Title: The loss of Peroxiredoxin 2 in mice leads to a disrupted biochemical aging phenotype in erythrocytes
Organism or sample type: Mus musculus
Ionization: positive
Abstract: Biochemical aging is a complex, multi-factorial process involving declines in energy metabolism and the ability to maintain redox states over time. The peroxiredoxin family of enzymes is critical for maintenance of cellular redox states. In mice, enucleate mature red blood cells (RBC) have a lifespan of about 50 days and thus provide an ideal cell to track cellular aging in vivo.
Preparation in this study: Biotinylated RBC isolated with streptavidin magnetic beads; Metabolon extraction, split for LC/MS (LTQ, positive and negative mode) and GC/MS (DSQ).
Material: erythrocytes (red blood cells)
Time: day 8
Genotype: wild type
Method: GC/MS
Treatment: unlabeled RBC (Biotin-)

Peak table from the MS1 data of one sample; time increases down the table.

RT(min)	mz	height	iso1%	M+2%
9.56	76.0	6.2e4	-	-
9.56	210.1	6.0e4	-	-
9.56	225.0	6.0e4	-	-
9.56	211.2	2.4e5	20	-
9.56	146.1	2.3e5	-	-
9.56	133.1	1.9e5	-	-
9.56	319.2	1.7e5	15	13
9.56	200.3	1.2e5	-	-
9.56	113.1	1.1e5	-	-
9.56	345.2	9.7e4	-	-
9.56	215.2	9.1e4	-	-
9.56	59.1	9.1e4	-	-
9.56	132.0	8.2e4	-	-
9.56	316.2	8.0e4	-	-
9.56	145.1	7.9e4	-	-
9.56	100.0	7.3e4	-	-
9.56	130.0	7.0e4	-	-
9.56	192.1	5.8e4	-	-
9.56	155.1	2.6e5	-	-
9.56	202.2	2.3e5	-	-
9.56	218.1	1.7e5	14	11
9.56	139.1	1.6e5	-	-
9.56	129.1	1.4e5	-	-
9.56	206.2	1.2e5	-	-
9.56	71.8	1.1e5	-	-
9.56	344.2	9.9e4	-	-
9.56	112.1	8.7e4	-	-
9.56	191.1	8.3e4	-	-
9.56	115.1	6.4e4	-	-
9.56	329.2	6.2e4	-	-
9.57	140.2	6.2e4	-	-
9.59	98.1	1.4e5	-	-
9.59	209.1	1.1e5	-	-
9.60	96.4	6.2e4	-	-
9.62	96.1	6.9e4	-	-
9.62	69.0	5.9e4	-	-
9.63	218.2	2.5e5	27	11
9.63	74.2	2.4e5	-	-
9.63	103.1	1.9e5	-	-
9.63	59.0	7.8e4	-	-
